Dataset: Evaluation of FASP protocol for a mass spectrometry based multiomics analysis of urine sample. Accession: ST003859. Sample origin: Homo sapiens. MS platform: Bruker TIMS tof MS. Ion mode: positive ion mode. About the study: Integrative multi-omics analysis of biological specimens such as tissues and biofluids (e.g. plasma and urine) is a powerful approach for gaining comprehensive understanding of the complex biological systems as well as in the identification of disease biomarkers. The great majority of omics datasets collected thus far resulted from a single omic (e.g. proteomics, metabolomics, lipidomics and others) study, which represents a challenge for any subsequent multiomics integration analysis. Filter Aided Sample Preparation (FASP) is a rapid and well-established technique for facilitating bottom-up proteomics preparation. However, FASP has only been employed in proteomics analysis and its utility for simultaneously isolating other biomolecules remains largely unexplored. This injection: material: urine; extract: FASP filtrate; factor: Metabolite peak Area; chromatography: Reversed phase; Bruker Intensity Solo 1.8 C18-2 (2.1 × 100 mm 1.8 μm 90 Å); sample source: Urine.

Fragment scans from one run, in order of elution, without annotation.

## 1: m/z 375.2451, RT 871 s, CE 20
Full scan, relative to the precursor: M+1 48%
86.0949[150]; 212.0383[39]; 254.1687[56]; 296.1206[999]; 297.1255[137]; 375.2457[775]

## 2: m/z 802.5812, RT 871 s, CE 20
168.0638[48]; 184.0714[999]; 185.0773[64]; 186.0765[33]; 194.9970[45]; 232.9017[38]; 236.9537[40]; 283.0180[28]; 292.1039[33]; 354.8568[45]; 398.8097[37]; 428.8281[45]; 437.0713[33]; 575.4959[37]; 576.5040[30]; 620.5477[53]; 721.4687[30]; 784.5719[81]; 787.5739[28]; 800.5614[79]; 800.6603[32]; 802.5870[62]

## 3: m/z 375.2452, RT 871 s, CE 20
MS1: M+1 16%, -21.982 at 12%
85.0957[15]; 141.0546[53]; 142.9930[89]; 158.0166[63]; 170.8615[44]; 184.0742[51]; 211.0345[58]; 296.1209[556]; 297.1245[132]; 364.8414[15]; 375.2476[999]

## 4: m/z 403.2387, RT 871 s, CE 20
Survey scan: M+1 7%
48.0088[99]; 139.9496[99]; 184.0658[329]; 187.0703[296]; 229.0508[99]; 245.0537[99]; 262.2513[296]; 263.2517[527]; 265.2642[165]; 278.2807[220]; 284.2628[384]; 387.1820[362]; 403.2412[999]

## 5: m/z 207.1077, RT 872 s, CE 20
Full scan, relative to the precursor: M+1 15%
61.0186[138]; 73.0273[584]; 111.0243[999]; 136.1675[138]; 157.1210[138]

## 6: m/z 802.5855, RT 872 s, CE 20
67.0552[56]; 184.0699[999]; 185.0726[91]; 323.1153[46]; 346.1762[42]; 366.1338[35]; 464.3878[38]; 541.2465[36]; 575.4997[36]; 593.8054[48]; 598.4794[38]; 624.9864[33]; 719.7776[33]; 780.5335[55]; 784.5508[34]; 784.5789[145]; 785.5740[108]; 789.3372[55]; 794.5266[34]; 800.6195[36]; 800.6557[71]; 802.5804[46]

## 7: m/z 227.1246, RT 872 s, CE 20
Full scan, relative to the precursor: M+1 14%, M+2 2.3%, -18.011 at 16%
48.9972[130]; 50.0146[999]; 53.0379[507]; 84.8900[130]

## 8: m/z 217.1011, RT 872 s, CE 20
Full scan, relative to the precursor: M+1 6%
82.1067[152]; 102.0200[152]; 110.9978[152]; 197.7718[152]; 217.1029[999]

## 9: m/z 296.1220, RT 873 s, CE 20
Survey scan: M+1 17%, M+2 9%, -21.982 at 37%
45.0320[999]; 130.9609[428]; 152.0559[214]; 184.0985[928]; 205.8045[214]; 240.9767[214]; 246.7346[214]; 252.2957[214]; 266.2492[214]; 270.1203[214]

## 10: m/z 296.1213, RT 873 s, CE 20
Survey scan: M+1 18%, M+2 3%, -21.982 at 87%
43.9837[130]; 57.0791[594]; 57.9256[130]; 57.9350[622]; 60.0694[709]; 73.9461[130]; 88.9545[130]; 102.8727[130]; 140.9032[130]; 163.1410[999]; 168.8698[130]; 177.0715[130]; 180.9746[130]

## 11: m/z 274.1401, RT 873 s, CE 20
43.0569[382]; 45.0334[296]; 56.9657[469]; 57.0688[986]; 60.0745[111]; 88.0749[617]; 96.8546[111]; 102.0359[111]; 104.2161[111]; 115.0533[493]; 115.7705[271]; 132.7413[111]; 142.3378[111]; 161.0560[493]; 176.7078[111]; 177.9426[111]; 189.0526[247]; 194.8123[111]; 214.2131[555]; 215.3328[111]; 252.8553[111]; 274.1394[999]

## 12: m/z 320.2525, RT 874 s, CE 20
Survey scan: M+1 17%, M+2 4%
57.0688[425]; 207.1080[340]; 217.9142[128]; 240.9059[64]; 245.8072[64]; 294.1656[64]; 307.3354[64]; 320.2528[999]

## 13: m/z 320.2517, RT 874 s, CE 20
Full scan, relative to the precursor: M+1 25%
142.1747[39]; 168.8412[39]; 178.8453[39]; 196.9813[39]; 230.8812[39]; 235.8658[39]; 240.0651[44]; 241.9830[39]; 252.0561[39]; 266.0441[39]; 290.2377[39]; 320.2547[999]

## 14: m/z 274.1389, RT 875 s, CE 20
42.5939[158]; 44.4917[158]; 51.0223[158]; 54.6211[158]; 89.8938[158]; 103.7642[158]; 106.5168[158]; 114.0450[999]; 128.3596[158]; 141.8600[158]; 151.0652[158]; 159.0812[912]; 161.0580[648]; 162.9063[158]; 179.1755[158]; 231.9500[614]; 256.2636[754]; 274.1427[316]

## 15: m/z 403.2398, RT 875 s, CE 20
48.9027[48]; 71.0836[271]; 80.8808[48]; 120.0785[48]; 134.0774[48]; 152.0443[48]; 184.0707[154]; 187.1092[165]; 215.7735[48]; 231.0776[191]; 257.2126[48]; 264.2626[170]; 311.1607[48]; 322.1440[170]; 363.0514[159]; 363.2700[48]; 366.7593[48]; 391.2408[48]; 403.2414[999]

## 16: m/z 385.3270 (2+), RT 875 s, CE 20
44.0473[79]; 44.7837[40]; 47.9119[40]; 50.3966[40]; 57.0684[832]; 65.4142[40]; 77.4327[40]; 89.0494[40]; 112.9671[40]; 125.0003[66]; 131.2065[40]; 138.5252[40]; 175.0694[40]; 184.0710[999]; 185.0659[180]; 187.1469[128]; 202.5884[40]; 221.8625[40]; 250.2485[110]; 251.2582[189]; 264.2682[106]; 265.7291[106]

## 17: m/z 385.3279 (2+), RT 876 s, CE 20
51.3484[78]; 58.0726[374]; 60.0891[78]; 66.0565[78]; 67.0550[356]; 124.9969[330]; 150.2591[487]; 171.0417[156]; 184.0713[999]; 222.1173[321]; 225.0976[374]; 233.1503[252]; 264.2656[704]; 265.2687[791]; 317.9653[313]; 321.2386[104]; 327.1922[339]; 376.2718[374]; 387.2126[295]; 387.2486[756]; 425.3875[87]; 432.3134[348]

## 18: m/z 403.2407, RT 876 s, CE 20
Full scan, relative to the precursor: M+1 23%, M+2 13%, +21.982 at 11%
67.0534[61]; 85.9974[147]; 125.0003[152]; 131.1093[46]; 133.9464[46]; 134.9707[46]; 137.0199[177]; 149.1550[46]; 163.0146[309]; 174.9447[203]; 178.0764[198]; 187.1084[243]; 220.1008[46]; 240.2380[46]; 250.2496[157]; 256.8094[46]; 265.0838[137]; 270.8597[264]; 278.0852[122]; 322.1371[152]; 353.9982[127]; 403.2427[999]

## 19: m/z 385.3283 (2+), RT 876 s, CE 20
41.0380[234]; 43.0537[490]; 49.2903[40]; 49.3853[40]; 56.0477[248]; 57.0691[661]; 82.0654[428]; 121.0998[166]; 124.9775[40]; 129.9311[108]; 139.0769[220]; 166.0607[230]; 184.0711[999]; 201.1240[166]; 222.2183[166]; 262.2485[198]; 263.2499[207]; 264.2622[243]; 340.3492[153]; 349.2706[126]; 367.3406[158]; 387.2400[122]

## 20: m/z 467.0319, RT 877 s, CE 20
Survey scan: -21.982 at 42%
41.0387[255]; 107.0477[283]; 124.9967[294]; 125.9211[50]; 145.0996[216]; 166.0632[228]; 168.0067[139]; 175.1092[194]; 193.0484[222]; 217.0482[244]; 221.0643[150]; 264.2628[122]; 291.2321[94]; 318.1021[328]; 329.0033[178]; 338.0195[144]; 387.0729[400]; 388.0850[111]; 401.1430[144]; 420.3067[150]; 465.3836[239]; 467.0294[999]

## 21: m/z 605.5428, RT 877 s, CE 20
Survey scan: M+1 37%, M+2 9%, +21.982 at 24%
61.0407[56]; 71.0846[212]; 100.1066[56]; 107.9588[56]; 139.1772[56]; 261.8309[56]; 268.2691[250]; 285.0929[56]; 356.9233[200]; 391.7134[56]; 431.1537[200]; 445.0900[181]; 472.9857[56]; 474.6552[56]; 481.2326[119]; 565.3763[56]; 569.6972[56]; 579.2471[106]; 586.6733[56]; 595.8225[56]; 605.5388[999]

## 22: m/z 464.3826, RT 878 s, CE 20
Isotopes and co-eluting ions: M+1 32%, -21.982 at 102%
65.0081[30]; 110.0706[158]; 111.0379[89]; 124.9880[95]; 184.0729[108]; 189.8773[30]; 190.2066[30]; 210.8315[30]; 269.1344[155]; 274.9308[30]; 277.0829[118]; 306.9937[118]; 363.3052[128]; 366.0988[148]; 372.1616[112]; 377.1921[95]; 394.1247[85]; 405.0893[204]; 406.2207[122]; 419.8252[270]; 448.2261[112]; 464.3831[999]

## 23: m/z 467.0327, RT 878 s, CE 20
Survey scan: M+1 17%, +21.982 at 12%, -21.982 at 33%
51.9991[67]; 102.9716[67]; 123.1145[259]; 127.9305[311]; 136.9262[259]; 148.9248[326]; 165.0884[274]; 186.0098[200]; 200.9366[429]; 220.2314[67]; 252.8703[67]; 318.1335[215]; 332.0326[222]; 337.1591[303]; 351.9875[67]; 374.2375[252]; 387.0748[762]; 388.0733[318]; 405.0955[348]; 458.0920[67]; 465.3801[437]; 467.0309[999]

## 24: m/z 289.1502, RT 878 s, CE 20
51.9176[147]; 57.0688[901]; 120.0803[999]; 130.8827[147]; 139.1160[147]; 193.1093[147]; 217.0568[147]; 229.9591[147]; 249.1104[147]; 249.1351[147]; 250.8598[147]

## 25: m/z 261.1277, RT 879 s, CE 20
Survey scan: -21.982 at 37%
73.0299[257]; 90.0488[257]; 108.8884[257]; 109.9389[257]; 168.8085[257]; 179.1355[257]; 209.9378[257]; 261.1313[999]

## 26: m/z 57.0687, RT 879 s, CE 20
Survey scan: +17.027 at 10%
44.6722[818]; 51.7795[999]; 53.4140[818]; 53.6072[818]

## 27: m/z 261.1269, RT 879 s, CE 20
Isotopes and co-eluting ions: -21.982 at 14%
44.0485[840]; 44.0575[362]; 58.9710[130]; 73.0633[999]; 107.0838[507]; 128.9813[594]; 140.9628[680]; 141.9349[130]; 212.7620[130]; 243.2707[130]; 261.1295[825]

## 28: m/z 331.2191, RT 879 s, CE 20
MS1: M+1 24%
70.9813[125]; 71.0847[805]; 79.0526[500]; 107.0496[999]; 107.0625[194]; 141.1239[347]; 212.0656[125]; 230.2421[541]; 250.1235[125]; 259.0786[430]; 276.1596[333]; 276.1921[236]; 314.1455[125]; 318.0240[125]; 324.9480[125]; 331.2163[500]

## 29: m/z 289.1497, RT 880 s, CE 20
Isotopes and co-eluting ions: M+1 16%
43.0681[901]; 50.9527[176]; 55.0561[979]; 71.0845[960]; 83.1095[176]; 85.0983[607]; 132.9246[999]; 171.0792[999]; 199.8461[176]; 204.1888[176]; 227.2252[176]; 227.9721[176]; 249.1773[176]; 251.2035[176]; 289.1522[627]

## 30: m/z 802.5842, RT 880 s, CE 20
43.0538[42]; 98.9841[77]; 124.9987[38]; 146.9795[61]; 184.0710[999]; 185.0729[59]; 185.1231[52]; 244.9182[53]; 278.2838[40]; 464.3638[39]; 467.0387[28]; 501.3113[27]; 516.3176[53]; 524.3668[36]; 621.4830[38]; 642.5029[36]; 747.1600[44]; 781.5449[29]; 784.5746[105]; 786.5729[48]; 800.6275[60]; 800.6653[96]

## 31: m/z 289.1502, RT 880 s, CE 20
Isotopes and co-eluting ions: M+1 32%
48.9620[214]; 164.1807[214]; 191.1095[214]; 203.1004[999]; 233.0878[880]; 275.2384[214]

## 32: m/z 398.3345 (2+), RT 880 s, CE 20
45.0333[447]; 45.3955[95]; 46.0643[104]; 55.0537[118]; 57.0696[593]; 62.9816[116]; 69.0688[114]; 71.0857[155]; 73.0272[121]; 85.0999[102]; 86.0957[111]; 89.0614[165]; 89.0831[93]; 104.1053[130]; 121.0630[176]; 156.1368[79]; 184.0714[999]; 185.0713[79]; 256.2603[93]; 262.2492[225]; 318.1044[174]; 478.3228[107]

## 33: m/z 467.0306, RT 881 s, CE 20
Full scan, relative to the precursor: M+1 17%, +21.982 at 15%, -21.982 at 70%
73.0284[146]; 92.0525[25]; 119.0847[138]; 125.0581[91]; 148.9230[74]; 172.9875[118]; 175.1171[118]; 227.7372[28]; 236.9642[28]; 254.1972[105]; 339.1766[66]; 354.1028[63]; 363.1773[146]; 387.0796[528]; 388.0797[94]; 405.0842[72]; 413.2920[107]; 419.8295[138]; 420.7485[146]; 421.0384[66]; 465.3900[63]; 467.0313[999]

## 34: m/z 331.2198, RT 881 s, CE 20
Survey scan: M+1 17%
72.0808[999]; 133.0643[630]; 135.0070[912]; 189.9986[195]; 228.2307[608]; 276.1922[326]; 291.1757[195]; 296.1747[195]; 304.1859[195]; 331.2207[695]

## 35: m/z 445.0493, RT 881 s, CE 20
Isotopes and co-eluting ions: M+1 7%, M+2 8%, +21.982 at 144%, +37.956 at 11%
55.0460[200]; 75.0242[843]; 116.8386[200]; 182.1775[200]; 222.1201[200]; 255.0567[910]; 265.2602[200]; 272.7201[200]; 289.8041[200]; 305.0775[200]; 311.0471[200]; 332.2128[999]; 343.1502[200]; 345.1329[200]; 365.0965[977]; 366.0967[577]; 373.3504[200]; 380.0003[200]; 385.3038[200]; 404.8874[200]; 427.3968[777]; 443.4114[666]

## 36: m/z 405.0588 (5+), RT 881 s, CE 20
41.0370[211]; 45.0331[266]; 55.0555[326]; 57.0690[979]; 67.0531[181]; 71.0857[211]; 86.0947[196]; 96.0826[181]; 98.9837[241]; 123.0403[191]; 123.1060[181]; 124.9971[211]; 168.9741[236]; 181.0607[246]; 184.0725[999]; 197.0559[181]; 209.0556[276]; 264.2675[402]; 265.0854[191]; 295.0909[186]; 360.3198[231]; 478.3214[381]

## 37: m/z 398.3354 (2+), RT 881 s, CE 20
41.0393[276]; 43.0532[348]; 45.0335[999]; 57.0691[294]; 85.0959[182]; 86.0934[136]; 121.0637[182]; 127.1444[197]; 177.1113[118]; 184.0710[718]; 185.0737[142]; 209.1170[121]; 233.1291[145]; 247.2032[127]; 262.2498[763]; 264.2630[351]; 318.1024[76]; 319.1856[148]; 339.1554[76]; 339.2138[91]; 400.3726[248]; 478.3323[85]

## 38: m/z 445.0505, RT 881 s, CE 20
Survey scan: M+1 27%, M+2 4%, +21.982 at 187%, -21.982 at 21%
41.0417[999]; 67.0953[166]; 97.8969[166]; 122.1264[166]; 136.0461[851]; 146.0264[222]; 154.9989[703]; 176.1444[833]; 184.1216[166]; 187.1110[925]; 195.0651[574]; 222.0288[759]; 225.1946[166]; 228.0053[166]; 287.0356[555]; 321.2025[592]; 336.0919[574]; 365.0904[426]; 366.7653[278]; 367.1021[351]; 425.3889[426]; 426.4089[462]

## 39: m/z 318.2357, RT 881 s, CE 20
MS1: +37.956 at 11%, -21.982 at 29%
45.0332[651]; 97.9342[105]; 98.0462[105]; 117.0684[569]; 173.8114[105]; 184.8600[871]; 235.0265[105]; 245.3097[105]; 300.8426[105]; 302.2076[418]; 318.2357[999]

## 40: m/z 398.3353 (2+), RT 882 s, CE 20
41.0371[141]; 45.0331[408]; 55.0529[160]; 57.0691[303]; 60.0804[170]; 71.0849[293]; 72.0888[115]; 85.1014[118]; 91.0521[207]; 98.9824[125]; 115.0547[97]; 124.9964[107]; 165.0887[94]; 184.0728[999]; 185.0744[220]; 241.7612[99]; 262.2542[235]; 264.2661[609]; 271.1497[133]; 273.1543[99]; 318.1040[502]; 381.3614[115]

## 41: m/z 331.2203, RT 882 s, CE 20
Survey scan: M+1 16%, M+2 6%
93.0363[389]; 111.9005[125]; 136.9605[472]; 143.8438[125]; 146.8642[125]; 218.0392[611]; 271.7864[125]; 275.0298[125]; 303.1889[125]; 331.2221[999]

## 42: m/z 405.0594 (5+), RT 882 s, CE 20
41.0380[165]; 43.0547[419]; 53.0403[300]; 55.0535[394]; 56.0477[258]; 57.0692[724]; 60.0795[174]; 69.0692[207]; 82.0653[474]; 124.9982[402]; 148.0802[377]; 182.9334[178]; 183.9300[174]; 184.0707[999]; 249.1185[182]; 262.2448[284]; 264.2648[415]; 279.0958[186]; 283.0239[169]; 307.0958[216]; 332.1440[178]; 478.3226[186]

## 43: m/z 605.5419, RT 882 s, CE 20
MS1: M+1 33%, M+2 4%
57.0697[200]; 75.0122[56]; 85.1189[237]; 121.0986[237]; 127.9006[56]; 134.1102[56]; 135.1147[175]; 158.0164[262]; 221.2075[56]; 278.0919[94]; 279.2292[56]; 331.0394[56]; 333.3684[56]; 353.1917[56]; 358.3142[56]; 387.0779[475]; 398.0349[56]; 416.9174[56]; 457.0732[306]; 485.1606[150]; 558.0029[81]; 605.5427[999]

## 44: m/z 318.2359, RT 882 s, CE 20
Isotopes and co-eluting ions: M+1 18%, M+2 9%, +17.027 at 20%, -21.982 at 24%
40.9656[772]; 41.9074[136]; 55.0540[726]; 84.9189[136]; 131.9836[136]; 146.1622[136]; 164.8298[136]; 184.7791[136]; 192.0686[363]; 203.0987[787]; 228.9723[136]; 243.2075[439]; 290.0396[136]; 318.2340[999]

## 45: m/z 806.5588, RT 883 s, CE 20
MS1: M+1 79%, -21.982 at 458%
99.0821[74]; 136.0464[89]; 146.9810[455]; 147.9822[74]; 184.0714[519]; 185.0934[74]; 199.0719[74]; 361.2115[68]; 415.0075[88]; 577.5012[76]; 601.5034[65]; 619.5646[164]; 623.4798[114]; 623.4976[108]; 624.5634[74]; 625.5134[122]; 626.5726[86]; 747.4859[63]; 780.5377[65]; 782.5494[91]; 788.5869[70]; 806.5546[999]

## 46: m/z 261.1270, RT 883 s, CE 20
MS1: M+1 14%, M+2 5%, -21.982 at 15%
50.0057[58]; 56.9415[219]; 108.9048[58]; 110.0296[58]; 150.8644[58]; 186.9089[58]; 234.8916[58]; 239.0263[58]; 261.1285[999]

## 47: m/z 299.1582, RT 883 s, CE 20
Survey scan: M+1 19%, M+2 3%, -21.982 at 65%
99.0323[73]; 114.8456[252]; 125.8646[73]; 168.8494[73]; 237.1323[73]; 283.2620[235]; 299.1569[999]

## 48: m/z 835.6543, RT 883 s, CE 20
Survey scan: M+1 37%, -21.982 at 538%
146.9800[523]; 184.0710[999]; 185.0779[178]; 378.2717[225]; 575.5078[173]; 597.4780[204]; 605.5306[382]; 612.6014[157]; 649.5087[157]; 651.5175[335]; 652.5911[994]; 653.5967[361]; 654.6008[340]; 655.6334[194]; 747.4905[194]; 776.5737[309]; 777.5857[261]; 778.5939[314]; 780.5664[157]; 782.4506[188]; 801.5850[157]; 835.6511[669]

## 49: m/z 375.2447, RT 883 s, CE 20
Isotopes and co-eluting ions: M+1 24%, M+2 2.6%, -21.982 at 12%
105.0674[25]; 108.0897[57]; 151.8623[39]; 158.9622[67]; 216.9017[14]; 247.0723[51]; 284.3291[14]; 296.1233[180]; 297.1228[53]; 302.7731[14]; 315.2552[14]; 342.3646[14]; 346.1615[14]; 375.2457[999]

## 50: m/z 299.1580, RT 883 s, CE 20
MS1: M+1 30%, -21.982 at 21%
71.0830[441]; 83.0651[75]; 93.0672[458]; 216.0715[75]; 217.1575[133]; 226.0587[75]; 239.2913[75]; 274.1599[75]; 299.1593[999]

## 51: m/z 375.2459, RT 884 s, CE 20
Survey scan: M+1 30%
41.0402[61]; 47.9119[13]; 57.0720[54]; 72.0300[13]; 153.0343[13]; 173.0787[13]; 185.0550[74]; 191.0832[83]; 201.9848[13]; 212.7711[34]; 219.9002[46]; 245.7283[13]; 264.2685[42]; 285.2176[16]; 291.9190[13]; 296.1200[237]; 297.8215[13]; 315.1494[68]; 341.0513[13]; 375.2460[999]

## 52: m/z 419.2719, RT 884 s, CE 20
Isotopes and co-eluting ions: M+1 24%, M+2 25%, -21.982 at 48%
45.0324[162]; 85.8863[31]; 114.8880[31]; 128.9531[100]; 132.9551[31]; 136.9868[114]; 139.0029[121]; 142.9981[76]; 144.9467[31]; 152.9896[107]; 155.0079[664]; 176.0023[31]; 221.0795[97]; 235.1013[90]; 241.7897[142]; 267.0839[135]; 277.2865[31]; 277.8573[86]; 288.2650[31]; 301.1944[31]; 338.1665[111]; 419.2703[999]

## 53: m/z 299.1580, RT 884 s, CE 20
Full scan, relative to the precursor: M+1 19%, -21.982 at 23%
45.0333[866]; 60.9401[150]; 96.9228[433]; 222.2654[150]; 237.8153[150]; 246.9074[150]; 253.0897[483]; 294.3597[150]; 299.1547[999]

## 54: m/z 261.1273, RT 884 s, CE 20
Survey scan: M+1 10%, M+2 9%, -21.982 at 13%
65.9977[49]; 164.9311[251]; 220.2314[49]; 234.9735[49]; 245.9994[49]; 261.1265[999]

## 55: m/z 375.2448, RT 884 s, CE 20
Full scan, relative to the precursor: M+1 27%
60.0233[14]; 109.0998[81]; 118.1470[14]; 120.8565[14]; 121.0707[30]; 166.0773[68]; 166.0914[14]; 167.9031[14]; 202.8546[59]; 211.0320[121]; 219.1692[62]; 232.9684[14]; 247.0507[49]; 296.1216[259]; 296.1561[62]; 313.3025[52]; 341.7541[14]; 357.3688[14]; 375.2449[999]

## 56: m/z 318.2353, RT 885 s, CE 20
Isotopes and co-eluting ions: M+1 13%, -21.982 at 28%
75.0247[500]; 149.8314[214]; 151.0730[999]; 226.8107[214]; 265.0759[214]; 283.0795[214]; 301.7019[214]; 306.1903[214]; 316.2215[214]

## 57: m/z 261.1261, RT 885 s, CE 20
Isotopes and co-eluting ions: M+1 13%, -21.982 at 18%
102.9221[132]; 108.8589[132]; 148.0729[529]; 169.0616[470]; 179.0850[132]; 185.1575[132]; 253.1753[132]; 261.1290[999]

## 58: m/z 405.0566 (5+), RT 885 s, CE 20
43.0531[555]; 45.0333[120]; 53.0376[133]; 57.0678[138]; 71.0714[100]; 71.0858[130]; 82.0638[88]; 83.0867[161]; 85.0988[168]; 139.0395[128]; 184.0710[999]; 188.0749[113]; 237.0519[130]; 254.0583[125]; 255.0595[90]; 262.2496[314]; 263.2511[128]; 264.2628[105]; 277.0802[88]; 314.0223[98]; 334.2067[133]; 405.0620[95]

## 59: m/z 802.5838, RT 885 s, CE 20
86.0974[36]; 124.9980[99]; 146.9804[61]; 184.0709[999]; 231.1750[49]; 236.9267[36]; 260.9513[29]; 292.0957[46]; 339.2838[44]; 477.1927[27]; 528.3364[33]; 618.9844[25]; 619.5402[27]; 631.5550[25]; 661.5862[36]; 780.5458[22]; 784.5708[36]; 785.5716[53]; 786.5798[46]; 800.5696[73]; 800.6835[23]; 802.5909[56]

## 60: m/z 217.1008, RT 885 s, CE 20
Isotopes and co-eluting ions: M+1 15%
126.1610[272]; 173.0228[272]; 215.0927[939]; 217.1010[999]
